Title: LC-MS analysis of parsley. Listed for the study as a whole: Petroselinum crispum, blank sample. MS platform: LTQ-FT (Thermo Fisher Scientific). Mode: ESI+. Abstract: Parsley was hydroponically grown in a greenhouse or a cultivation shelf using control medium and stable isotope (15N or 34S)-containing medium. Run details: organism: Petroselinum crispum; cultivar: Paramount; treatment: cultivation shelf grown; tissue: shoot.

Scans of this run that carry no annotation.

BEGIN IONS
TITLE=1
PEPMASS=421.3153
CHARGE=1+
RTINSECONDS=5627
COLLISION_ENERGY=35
187.190 8
299.218 10
317.122 9
319.296 11
337.187 29
344.182 9
361.423 19
363.362 38
375.240 7
385.281 23
391.391 37
402.714 30
403.405 100
404.425 7
END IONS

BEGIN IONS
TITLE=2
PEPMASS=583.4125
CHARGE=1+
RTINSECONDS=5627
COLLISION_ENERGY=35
190.980 6
221.162 5
275.175 7
349.291 7
375.325 7
397.441 6
419.236 7
421.301 6
427.391 6
491.471 26
525.451 8
547.476 14
564.422 20
565.427 100
END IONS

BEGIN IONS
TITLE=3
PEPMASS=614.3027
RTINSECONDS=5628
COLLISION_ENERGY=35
227.255 19
335.302 19
441.304 17
463.484 25
538.796 15
553.323 25
555.402 17
567.609 23
568.508 20
577.523 33
578.623 17
595.517 100
596.415 55
597.380 26
END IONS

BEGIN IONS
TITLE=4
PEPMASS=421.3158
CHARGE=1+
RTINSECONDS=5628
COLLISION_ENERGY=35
163.054 6
219.277 6
279.139 6
319.268 7
335.266 7
337.247 18
343.285 5
345.201 6
361.337 9
363.338 31
385.359 20
391.383 30
403.348 100
404.380 9
END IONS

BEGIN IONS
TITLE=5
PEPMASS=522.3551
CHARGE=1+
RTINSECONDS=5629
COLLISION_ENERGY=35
183.985 51
185.131 5
504.447 100
505.442 85
END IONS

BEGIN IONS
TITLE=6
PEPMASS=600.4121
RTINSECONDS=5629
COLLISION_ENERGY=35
221.135 42
262.161 16
323.097 17
367.261 17
377.396 20
391.448 23
411.335 71
507.378 74
508.407 27
557.577 14
558.325 20
563.390 17
581.507 100
582.458 50
END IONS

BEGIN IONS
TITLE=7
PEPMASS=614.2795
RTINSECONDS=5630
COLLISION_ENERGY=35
227.176 18
233.073 10
334.087 12
521.430 12
529.299 14
541.699 11
554.498 12
567.884 17
569.392 13
577.392 11
578.409 13
595.433 100
596.567 59
597.664 18
END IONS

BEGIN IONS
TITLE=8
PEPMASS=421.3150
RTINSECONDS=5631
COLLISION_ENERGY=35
219.029 6
245.105 9
247.151 10
299.237 7
317.215 7
319.271 11
337.252 20
363.358 13
385.306 13
390.481 6
391.351 20
393.194 9
403.160 100
404.344 7
END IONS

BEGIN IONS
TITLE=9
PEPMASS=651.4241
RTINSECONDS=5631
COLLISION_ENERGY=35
271.083 100
433.141 5
519.126 61
565.121 6
633.529 6
END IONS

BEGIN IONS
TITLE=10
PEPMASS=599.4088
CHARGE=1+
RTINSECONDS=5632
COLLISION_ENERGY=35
221.133 21
255.104 13
323.151 20
366.215 13
367.211 18
377.395 13
411.295 100
412.266 15
508.483 18
557.487 11
558.345 23
565.536 13
582.572 59
583.464 62
END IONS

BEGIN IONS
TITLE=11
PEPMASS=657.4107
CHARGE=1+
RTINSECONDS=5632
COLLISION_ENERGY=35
493.413 6
507.408 7
551.433 11
565.466 17
599.551 100
639.527 7
END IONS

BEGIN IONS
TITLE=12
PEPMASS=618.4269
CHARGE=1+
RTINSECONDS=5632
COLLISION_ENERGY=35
221.186 15
225.142 13
255.311 12
383.166 19
384.309 14
415.267 15
491.428 16
561.408 16
565.571 16
568.398 19
583.387 100
584.479 13
601.416 78
602.645 20
END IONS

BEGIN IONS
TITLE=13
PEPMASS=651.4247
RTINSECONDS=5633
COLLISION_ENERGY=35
271.113 100
433.225 5
519.247 64
565.257 7
632.556 5
633.543 8
END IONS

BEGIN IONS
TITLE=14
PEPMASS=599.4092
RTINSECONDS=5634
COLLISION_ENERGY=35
209.267 8
221.093 26
233.182 11
275.229 8
287.297 8
365.400 13
391.358 17
419.306 11
431.288 11
507.401 61
541.426 11
563.380 17
580.874 27
581.521 100
END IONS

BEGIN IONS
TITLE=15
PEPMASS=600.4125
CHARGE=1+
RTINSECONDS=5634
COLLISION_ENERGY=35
209.153 11
221.166 30
233.048 13
365.346 12
391.409 21
411.305 36
419.384 11
431.422 15
507.408 69
508.460 21
558.166 14
563.483 13
581.510 100
582.476 56
END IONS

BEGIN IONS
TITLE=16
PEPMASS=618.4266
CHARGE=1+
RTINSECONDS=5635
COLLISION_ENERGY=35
209.160 13
221.116 17
222.131 13
271.309 14
283.264 12
365.412 12
384.318 24
415.352 16
476.445 11
491.383 20
561.443 19
583.414 100
601.470 63
602.668 15
END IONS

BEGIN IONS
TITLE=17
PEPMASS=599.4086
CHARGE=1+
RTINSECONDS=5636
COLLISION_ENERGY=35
209.170 7
221.194 23
222.956 8
233.208 10
261.195 7
377.253 11
419.362 9
431.185 10
441.442 7
507.409 49
541.443 11
543.348 8
563.422 17
581.357 100
END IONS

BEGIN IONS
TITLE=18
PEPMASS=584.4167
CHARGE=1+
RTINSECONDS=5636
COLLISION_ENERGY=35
221.141 9
225.174 6
233.171 6
247.190 6
343.391 7
375.394 6
395.371 6
403.426 6
491.502 21
492.492 7
509.529 7
547.431 8
565.457 100
566.472 43
END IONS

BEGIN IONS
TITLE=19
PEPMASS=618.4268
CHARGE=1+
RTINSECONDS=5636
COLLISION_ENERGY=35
197.157 15
221.272 16
233.214 21
271.133 17
383.431 19
384.426 22
415.383 30
491.420 35
561.310 39
565.446 17
568.452 21
583.458 100
601.436 88
602.429 21
END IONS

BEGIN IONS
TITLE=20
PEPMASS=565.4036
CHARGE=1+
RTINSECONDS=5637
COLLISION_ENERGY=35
221.119 8
271.024 100
275.257 5
309.202 6
345.421 5
357.328 10
379.299 5
385.237 6
397.345 7
433.189 45
473.492 11
507.516 12
509.460 6
547.350 52
END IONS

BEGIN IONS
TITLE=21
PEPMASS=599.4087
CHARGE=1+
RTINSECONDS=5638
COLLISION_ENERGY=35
221.167 33
233.174 15
299.145 12
377.370 10
391.347 20
419.388 16
431.390 11
501.465 8
507.441 59
525.510 8
541.505 12
563.418 20
580.569 17
581.495 100
END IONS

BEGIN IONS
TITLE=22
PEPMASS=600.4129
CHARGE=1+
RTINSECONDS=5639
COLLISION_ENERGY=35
221.190 45
233.140 14
262.151 12
377.295 19
391.320 23
411.270 38
419.383 12
431.314 21
507.351 64
508.519 19
541.457 12
563.525 21
581.474 100
582.461 83
END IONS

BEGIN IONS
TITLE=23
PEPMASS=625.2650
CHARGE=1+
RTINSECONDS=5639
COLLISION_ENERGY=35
575.439 8
589.386 5
607.329 100
END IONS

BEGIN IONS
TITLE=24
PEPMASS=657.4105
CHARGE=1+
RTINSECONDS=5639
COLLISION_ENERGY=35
493.470 5
507.462 7
551.411 16
565.455 16
597.335 5
599.455 100
639.591 8
END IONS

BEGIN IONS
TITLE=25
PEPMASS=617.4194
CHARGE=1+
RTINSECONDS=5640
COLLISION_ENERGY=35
221.231 5
225.174 6
237.270 5
275.212 7
303.146 5
353.108 6
361.386 4
431.381 20
499.518 5
559.550 9
571.051 5
581.545 13
598.429 17
599.470 100
END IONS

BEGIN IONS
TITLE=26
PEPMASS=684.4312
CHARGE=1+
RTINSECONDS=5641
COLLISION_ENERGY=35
347.869 36
389.349 33
398.330 25
431.519 26
445.341 35
509.875 25
511.751 33
597.518 40
631.669 31
638.839 71
652.582 31
665.407 100
666.526 87
667.601 36
END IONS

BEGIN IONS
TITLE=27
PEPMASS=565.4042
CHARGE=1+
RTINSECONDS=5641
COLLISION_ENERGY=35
221.140 5
271.154 100
275.315 4
309.382 4
331.194 6
385.364 5
403.245 5
433.184 43
465.485 5
473.357 9
505.200 4
507.345 19
529.393 4
547.380 43
END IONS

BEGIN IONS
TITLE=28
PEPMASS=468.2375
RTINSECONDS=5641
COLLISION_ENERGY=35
135.139 20
295.366 9
305.317 14
317.191 100
379.428 7
405.168 9
407.343 17
422.434 9
423.367 11
427.219 8
431.531 8
449.323 55
450.394 52
451.384 23
END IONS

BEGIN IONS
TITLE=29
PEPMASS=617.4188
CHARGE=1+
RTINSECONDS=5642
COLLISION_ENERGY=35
221.186 9
225.037 7
355.239 5
365.307 6
377.460 7
391.312 9
431.355 18
499.337 6
525.456 6
558.328 6
559.382 9
581.489 11
598.560 25
599.529 100
END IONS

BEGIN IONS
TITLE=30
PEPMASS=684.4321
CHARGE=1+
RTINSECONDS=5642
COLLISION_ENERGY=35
302.154 31
343.300 28
383.088 24
429.216 18
449.272 46
503.508 22
515.373 19
551.244 21
557.131 43
611.663 21
626.719 24
640.622 24
665.797 100
666.528 33
END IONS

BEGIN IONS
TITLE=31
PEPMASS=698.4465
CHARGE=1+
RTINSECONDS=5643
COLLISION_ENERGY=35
311.243 24
335.076 28
419.014 32
487.576 43
501.574 100
521.512 56
522.609 56
548.877 23
614.083 51
638.434 26
645.324 35
666.477 23
679.607 80
680.692 83
END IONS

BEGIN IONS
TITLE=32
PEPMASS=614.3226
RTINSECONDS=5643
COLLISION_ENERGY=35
282.985 9
289.349 9
334.393 9
351.411 11
352.289 13
397.359 12
423.448 9
503.510 9
521.436 8
526.061 10
567.420 10
577.647 20
595.571 100
596.516 53
END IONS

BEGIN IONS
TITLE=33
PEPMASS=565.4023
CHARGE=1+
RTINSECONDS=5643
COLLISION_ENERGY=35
221.007 7
271.120 100
277.296 6
331.113 7
357.301 7
385.277 7
397.423 9
433.247 59
465.422 5
473.361 8
507.485 10
509.518 12
529.425 8
547.464 49
END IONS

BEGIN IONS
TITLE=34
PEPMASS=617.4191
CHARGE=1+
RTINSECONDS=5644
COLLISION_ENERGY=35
221.091 10
225.141 9
299.167 6
377.258 10
391.430 8
430.750 7
431.440 17
445.340 7
541.496 8
557.344 8
559.464 18
581.465 12
598.473 23
599.539 100
END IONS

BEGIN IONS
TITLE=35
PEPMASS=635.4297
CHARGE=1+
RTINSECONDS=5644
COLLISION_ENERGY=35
289.204 10
321.175 11
381.353 10
382.126 10
493.407 18
505.229 10
573.795 9
575.555 18
576.497 11
598.536 19
599.587 45
616.452 100
617.465 96
618.367 19
END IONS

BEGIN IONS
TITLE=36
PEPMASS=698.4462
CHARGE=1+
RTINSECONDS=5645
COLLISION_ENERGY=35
331.343 25
391.106 31
412.153 46
424.219 29
464.493 48
487.340 99
501.434 91
521.907 80
522.610 35
645.564 45
663.207 28
679.462 44
680.462 100
681.641 38
END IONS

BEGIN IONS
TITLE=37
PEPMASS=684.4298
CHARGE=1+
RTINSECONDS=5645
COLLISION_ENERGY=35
333.198 21
348.338 15
352.296 16
429.431 17
476.430 15
515.420 16
594.560 28
597.411 23
598.557 17
639.153 20
652.303 18
665.857 100
666.552 66
667.728 35
END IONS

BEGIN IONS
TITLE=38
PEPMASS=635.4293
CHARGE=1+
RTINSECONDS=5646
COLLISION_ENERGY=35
335.260 6
379.201 7
381.132 11
467.470 6
493.444 11
547.463 8
575.471 7
579.400 7
589.597 8
591.359 10
599.571 18
616.544 100
617.468 82
618.639 10
END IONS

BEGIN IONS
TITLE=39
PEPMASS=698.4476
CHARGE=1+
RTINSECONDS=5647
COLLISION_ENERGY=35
353.110 27
383.377 23
442.376 25
501.403 21
521.269 28
522.342 28
611.448 54
613.694 24
627.859 22
645.278 42
652.881 25
679.543 63
680.464 100
681.261 30
END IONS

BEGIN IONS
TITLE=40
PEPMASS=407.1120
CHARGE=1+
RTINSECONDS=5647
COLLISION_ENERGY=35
130.974 14
145.068 9
158.926 8
163.069 85
173.097 20
191.079 17
217.039 54
229.137 67
245.067 17
351.250 8
375.247 11
379.208 100
388.225 14
389.247 38
END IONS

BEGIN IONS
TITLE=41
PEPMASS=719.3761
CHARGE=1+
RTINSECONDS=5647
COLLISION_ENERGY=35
469.311 17
475.550 20
505.488 13
507.073 26
517.049 15
562.219 13
584.467 19
659.704 15
662.713 16
674.497 14
682.557 18
683.542 23
700.458 100
701.497 54
END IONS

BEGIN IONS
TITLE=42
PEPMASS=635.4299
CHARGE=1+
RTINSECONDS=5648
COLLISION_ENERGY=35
221.053 12
336.960 11
339.178 8
377.316 9
392.271 8
493.569 16
505.674 9
517.554 8
575.627 9
576.512 9
599.054 19
599.889 11
616.481 100
617.392 93
END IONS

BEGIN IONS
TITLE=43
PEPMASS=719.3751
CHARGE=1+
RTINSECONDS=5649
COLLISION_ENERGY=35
245.139 15
351.258 22
407.335 26
409.202 16
485.444 19
492.384 14
507.171 49
578.229 14
584.372 35
661.681 22
674.666 21
682.802 27
700.473 100
701.630 96
END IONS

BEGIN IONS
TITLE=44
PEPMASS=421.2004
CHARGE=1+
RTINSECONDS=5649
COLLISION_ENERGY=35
162.973 12
177.001 19
187.170 11
201.116 14
219.128 10
229.122 12
233.037 12
245.138 54
247.134 28
261.092 11
299.185 27
319.202 14
337.216 25
403.231 100
END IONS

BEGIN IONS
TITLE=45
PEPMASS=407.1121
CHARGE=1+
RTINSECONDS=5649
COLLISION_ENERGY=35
131.048 18
159.014 9
163.074 86
172.953 17
191.032 22
217.030 48
229.028 61
243.136 8
245.088 17
351.062 11
375.136 12
379.172 100
388.243 17
389.295 39
END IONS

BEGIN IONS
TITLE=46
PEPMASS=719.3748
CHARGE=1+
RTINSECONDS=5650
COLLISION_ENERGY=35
313.087 20
351.405 20
370.405 21
405.358 17
469.311 17
491.587 26
507.324 100
547.435 23
563.491 38
565.674 17
673.359 23
682.934 29
700.590 89
701.609 81
END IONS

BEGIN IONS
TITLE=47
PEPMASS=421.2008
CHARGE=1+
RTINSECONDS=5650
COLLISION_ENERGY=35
163.087 13
177.089 20
187.139 12
201.064 12
229.207 10
233.055 10
245.033 56
247.211 32
261.147 11
299.167 23
319.306 13
337.266 22
385.201 10
403.213 100
END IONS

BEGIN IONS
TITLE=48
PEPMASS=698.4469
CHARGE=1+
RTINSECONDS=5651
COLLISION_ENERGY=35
331.329 18
333.342 16
407.153 18
487.477 27
501.436 61
502.507 18
573.473 30
611.204 27
644.623 24
645.563 23
662.891 22
663.664 18
680.638 60
681.646 100
END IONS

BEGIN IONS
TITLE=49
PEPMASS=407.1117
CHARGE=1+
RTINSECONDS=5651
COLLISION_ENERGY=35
131.018 16
159.037 9
163.026 98
173.101 20
191.025 20
217.013 58
229.089 72
245.119 20
351.239 9
361.177 9
375.123 10
379.240 100
388.365 31
389.251 43
END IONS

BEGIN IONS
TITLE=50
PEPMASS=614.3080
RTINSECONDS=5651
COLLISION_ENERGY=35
278.253 12
334.123 12
352.265 16
441.774 16
481.366 14
521.257 16
525.626 15
554.283 17
567.674 22
568.485 18
581.702 14
595.446 100
596.592 23
597.506 11
END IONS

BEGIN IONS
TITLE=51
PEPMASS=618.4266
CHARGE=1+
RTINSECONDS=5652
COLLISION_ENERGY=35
209.236 23
221.198 31
225.010 30
233.209 26
255.212 32
383.372 27
399.341 22
414.395 32
490.431 46
567.475 21
582.399 100
583.576 24
600.457 91
601.477 32
END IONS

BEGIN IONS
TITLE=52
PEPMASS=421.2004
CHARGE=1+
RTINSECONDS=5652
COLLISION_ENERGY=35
162.969 10
177.094 19
187.071 10
201.120 13
219.055 10
229.186 10
233.063 13
245.116 52
247.160 26
261.154 10
299.113 29
319.157 14
337.217 25
403.286 100
END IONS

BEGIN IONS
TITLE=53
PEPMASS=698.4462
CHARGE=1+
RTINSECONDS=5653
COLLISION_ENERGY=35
391.159 18
395.366 26
465.060 22
487.356 28
501.451 79
502.382 23
527.562 30
645.371 52
646.611 17
653.557 22
655.640 21
663.492 52
680.722 76
681.650 100
END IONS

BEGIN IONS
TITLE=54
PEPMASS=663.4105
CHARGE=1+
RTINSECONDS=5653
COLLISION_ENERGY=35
267.336 31
471.390 26
495.429 27
501.305 30
530.428 22
551.533 54
563.466 42
607.458 100
617.553 25
619.719 24
621.144 22
631.570 25
644.837 70
645.701 63
END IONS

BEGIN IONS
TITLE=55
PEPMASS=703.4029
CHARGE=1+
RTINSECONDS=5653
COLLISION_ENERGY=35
453.333 26
491.332 100
END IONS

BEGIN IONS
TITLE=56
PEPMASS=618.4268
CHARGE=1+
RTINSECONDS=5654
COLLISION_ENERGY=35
221.044 25
225.031 26
233.232 23
255.137 28
273.240 17
365.269 16
383.270 20
414.347 27
490.486 28
567.490 22
582.443 100
583.481 22
600.471 97
601.571 20
END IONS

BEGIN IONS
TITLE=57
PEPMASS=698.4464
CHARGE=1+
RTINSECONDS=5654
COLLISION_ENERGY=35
333.322 39
389.416 21
393.290 20
424.697 23
487.304 37
488.718 31
501.574 54
527.633 20
541.375 22
559.456 19
646.630 22
663.190 46
680.555 66
681.579 100
END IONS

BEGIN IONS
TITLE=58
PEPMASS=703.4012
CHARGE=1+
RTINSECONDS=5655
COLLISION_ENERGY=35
453.253 29
491.370 100
END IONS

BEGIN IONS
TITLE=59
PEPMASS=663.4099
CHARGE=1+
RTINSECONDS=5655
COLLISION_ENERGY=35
363.428 12
417.063 12
429.492 12
463.560 15
491.911 18
519.536 27
551.381 44
575.815 16
604.099 44
605.426 35
607.412 100
627.505 18
644.577 14
645.539 95
END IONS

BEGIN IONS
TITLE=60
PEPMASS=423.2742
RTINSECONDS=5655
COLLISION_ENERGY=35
259.161 7
261.185 7
277.278 5
301.190 5
303.290 6
321.243 5
339.236 4
351.324 6
369.301 15
387.254 46
404.367 16
405.311 100
END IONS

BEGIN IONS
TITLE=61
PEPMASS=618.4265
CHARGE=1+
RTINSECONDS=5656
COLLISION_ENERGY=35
221.189 22
225.239 20
233.176 24
263.289 17
365.378 18
383.241 22
414.401 21
431.312 35
490.434 23
567.514 18
581.987 46
582.647 66
599.492 100
600.437 61
END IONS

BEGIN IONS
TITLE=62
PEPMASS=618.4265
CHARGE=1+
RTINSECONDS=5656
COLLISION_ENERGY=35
209.198 16
220.974 24
225.194 21
233.154 24
255.257 20
287.232 16
383.232 32
414.412 22
429.314 14
490.389 26
582.421 100
583.585 14
600.457 93
601.433 21
END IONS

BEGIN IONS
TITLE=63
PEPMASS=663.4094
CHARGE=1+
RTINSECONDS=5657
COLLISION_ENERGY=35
385.312 10
413.286 13
471.255 24
491.446 34
501.380 24
519.674 11
551.369 45
603.699 29
604.672 11
607.354 100
617.799 11
619.205 25
644.972 39
645.734 27
END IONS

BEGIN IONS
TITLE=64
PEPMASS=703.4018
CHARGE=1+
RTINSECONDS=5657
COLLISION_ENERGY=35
453.357 29
491.370 100
END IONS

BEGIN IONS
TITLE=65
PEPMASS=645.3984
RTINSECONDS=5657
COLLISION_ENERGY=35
267.183 15
269.226 16
339.300 11
341.307 18
359.298 21
395.318 21
415.419 24
433.338 35
555.249 10
584.415 19
585.428 20
609.400 46
626.537 21
627.478 100
END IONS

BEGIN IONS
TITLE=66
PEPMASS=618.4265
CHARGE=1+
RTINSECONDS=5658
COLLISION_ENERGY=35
209.198 12
221.095 29
225.141 18
233.123 15
383.294 17
414.426 12
431.328 16
490.461 14
559.393 12
567.548 12
581.656 16
582.562 66
599.475 100
600.436 64
END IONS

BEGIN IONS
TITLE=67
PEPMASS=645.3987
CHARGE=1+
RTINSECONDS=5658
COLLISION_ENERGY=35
269.209 20
323.328 13
339.330 12
341.300 30
359.273 21
395.230 19
415.296 26
433.438 38
501.446 18
584.442 13
585.441 20
609.334 62
626.569 32
627.516 100
END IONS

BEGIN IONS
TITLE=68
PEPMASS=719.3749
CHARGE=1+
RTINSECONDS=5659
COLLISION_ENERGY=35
375.343 7
469.354 22
475.469 11
507.308 100
508.235 17
532.561 9
547.446 8
593.701 7
600.455 8
643.686 7
661.731 7
687.401 6
701.551 40
702.476 18
END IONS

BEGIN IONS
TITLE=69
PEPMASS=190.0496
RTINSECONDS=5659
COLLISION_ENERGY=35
133.053 7
133.986 4
147.102 12
148.007 16
149.052 100
162.118 9
171.202 5
172.123 18
175.086 4
END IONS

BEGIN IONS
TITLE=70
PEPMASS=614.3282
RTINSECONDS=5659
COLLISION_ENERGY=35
287.293 15
311.327 19
352.153 24
369.300 21
379.132 17
425.298 18
429.368 64
441.427 28
448.326 16
463.506 23
567.909 18
578.371 16
595.428 100
596.334 78
END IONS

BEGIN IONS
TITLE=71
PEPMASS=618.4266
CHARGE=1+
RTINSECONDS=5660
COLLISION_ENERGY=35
221.143 20
225.151 13
233.177 17
247.258 13
287.208 13
365.407 14
383.373 16
414.340 15
431.397 24
490.409 20
581.662 21
582.531 68
599.489 100
600.479 71
END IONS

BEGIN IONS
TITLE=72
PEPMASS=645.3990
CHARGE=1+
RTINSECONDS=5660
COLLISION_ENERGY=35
269.305 23
323.357 14
339.187 18
341.255 25
359.308 21
395.239 30
415.336 21
433.405 41
501.467 10
585.479 18
591.492 13
609.539 59
626.621 22
627.585 100
END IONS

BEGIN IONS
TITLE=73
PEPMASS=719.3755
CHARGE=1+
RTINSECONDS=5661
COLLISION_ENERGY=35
424.284 6
469.216 37
470.224 6
475.556 13
487.348 6
491.727 6
507.340 100
508.342 19
557.752 9
660.624 6
661.508 9
673.533 9
692.899 7
701.730 39
END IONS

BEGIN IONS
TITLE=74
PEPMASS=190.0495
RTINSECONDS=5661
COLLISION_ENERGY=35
133.043 7
134.021 5
147.005 7
148.024 11
149.008 100
162.207 10
172.048 16
174.956 6
END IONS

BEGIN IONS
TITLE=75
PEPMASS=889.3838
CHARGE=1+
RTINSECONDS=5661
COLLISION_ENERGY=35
271.072 100
433.182 6
519.216 50
641.344 8
803.309 7
871.450 6
END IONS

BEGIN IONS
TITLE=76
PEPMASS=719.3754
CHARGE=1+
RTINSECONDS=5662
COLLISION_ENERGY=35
405.282 8
409.357 8
469.185 39
470.343 8
507.326 100
508.257 19
519.439 11
563.582 8
633.899 9
675.606 7
676.671 9
687.627 7
701.564 45
702.537 29
END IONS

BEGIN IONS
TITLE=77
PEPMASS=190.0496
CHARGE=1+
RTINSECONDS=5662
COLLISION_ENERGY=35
147.131 6
148.995 100
162.117 7
172.108 10
174.966 5
END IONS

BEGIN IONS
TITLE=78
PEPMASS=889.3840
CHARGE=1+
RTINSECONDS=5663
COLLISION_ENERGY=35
271.088 100
433.200 7
519.188 57
641.476 6
803.271 8
END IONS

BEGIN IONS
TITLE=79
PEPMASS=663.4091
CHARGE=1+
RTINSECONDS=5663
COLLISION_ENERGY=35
267.226 18
445.924 10
454.469 12
501.724 16
502.612 17
518.758 10
551.152 18
552.317 13
601.514 11
604.737 15
607.415 63
608.456 39
645.637 100
646.486 55
END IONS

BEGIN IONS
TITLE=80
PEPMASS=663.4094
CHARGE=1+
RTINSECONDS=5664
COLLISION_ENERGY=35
464.259 14
519.502 24
551.295 40
552.333 27
564.339 17
572.691 14
603.676 13
605.017 15
606.878 19
607.517 100
608.386 71
610.478 15
645.532 26
646.540 66
END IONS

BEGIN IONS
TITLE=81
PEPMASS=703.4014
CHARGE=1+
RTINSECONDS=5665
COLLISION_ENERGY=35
453.304 27
454.334 6
491.393 100
492.329 26
END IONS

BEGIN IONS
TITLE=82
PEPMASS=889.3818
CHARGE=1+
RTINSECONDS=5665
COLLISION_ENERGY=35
271.143 100
475.195 4
519.150 45
641.495 6
803.507 7
871.420 4
END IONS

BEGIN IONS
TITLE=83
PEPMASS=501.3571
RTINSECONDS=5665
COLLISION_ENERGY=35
159.025 11
195.086 22
215.208 15
269.249 12
289.147 7
311.146 10
391.456 36
409.445 92
417.394 9
427.373 32
445.512 10
447.434 11
465.533 13
483.427 100
END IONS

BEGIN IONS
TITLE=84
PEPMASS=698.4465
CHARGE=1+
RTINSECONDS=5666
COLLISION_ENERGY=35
333.332 29
407.255 33
488.220 30
502.124 61
502.734 37
511.807 28
552.264 35
573.368 60
577.118 28
601.668 61
646.395 33
681.727 100
682.767 48
683.668 27
END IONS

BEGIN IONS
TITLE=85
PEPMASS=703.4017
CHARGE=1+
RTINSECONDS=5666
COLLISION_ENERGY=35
453.328 27
454.375 6
491.366 100
492.378 22
END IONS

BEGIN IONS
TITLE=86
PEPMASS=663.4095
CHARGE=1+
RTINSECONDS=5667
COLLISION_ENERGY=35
342.307 9
412.696 12
413.488 18
445.409 13
495.525 12
501.403 15
502.674 21
551.428 47
552.453 13
563.546 10
605.363 16
607.293 100
645.589 46
646.314 51
END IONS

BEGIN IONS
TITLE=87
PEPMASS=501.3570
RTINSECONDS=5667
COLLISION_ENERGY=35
149.132 9
159.139 8
195.047 27
215.260 10
269.194 13
335.366 8
391.350 37
403.366 8
409.483 89
427.336 33
445.400 12
447.528 9
465.363 8
483.396 100
END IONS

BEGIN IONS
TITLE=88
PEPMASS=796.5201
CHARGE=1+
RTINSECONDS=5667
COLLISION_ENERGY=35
369.997 32
505.332 87
533.552 100
631.612 27
644.280 32
696.380 28
724.734 28
732.884 31
737.796 62
738.780 32
761.087 35
764.201 26
777.962 74
778.603 61
END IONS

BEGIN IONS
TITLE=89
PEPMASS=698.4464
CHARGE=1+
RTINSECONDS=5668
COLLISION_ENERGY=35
259.310 18
333.152 19
389.436 41
502.614 100
525.247 18
573.395 18
601.522 19
639.443 26
640.444 29
646.695 39
654.418 27
668.721 18
681.607 90
682.683 34
END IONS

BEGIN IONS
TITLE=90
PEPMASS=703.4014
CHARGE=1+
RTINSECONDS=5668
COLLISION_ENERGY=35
453.305 27
454.270 7
491.375 100
492.426 23
END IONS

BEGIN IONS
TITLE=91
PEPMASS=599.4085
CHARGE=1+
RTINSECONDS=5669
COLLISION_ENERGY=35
207.034 7
209.214 7
221.079 30
277.345 7
285.160 7
365.362 10
391.303 13
431.479 7
499.369 8
507.414 54
541.428 7
563.487 16
580.817 30
581.544 100
END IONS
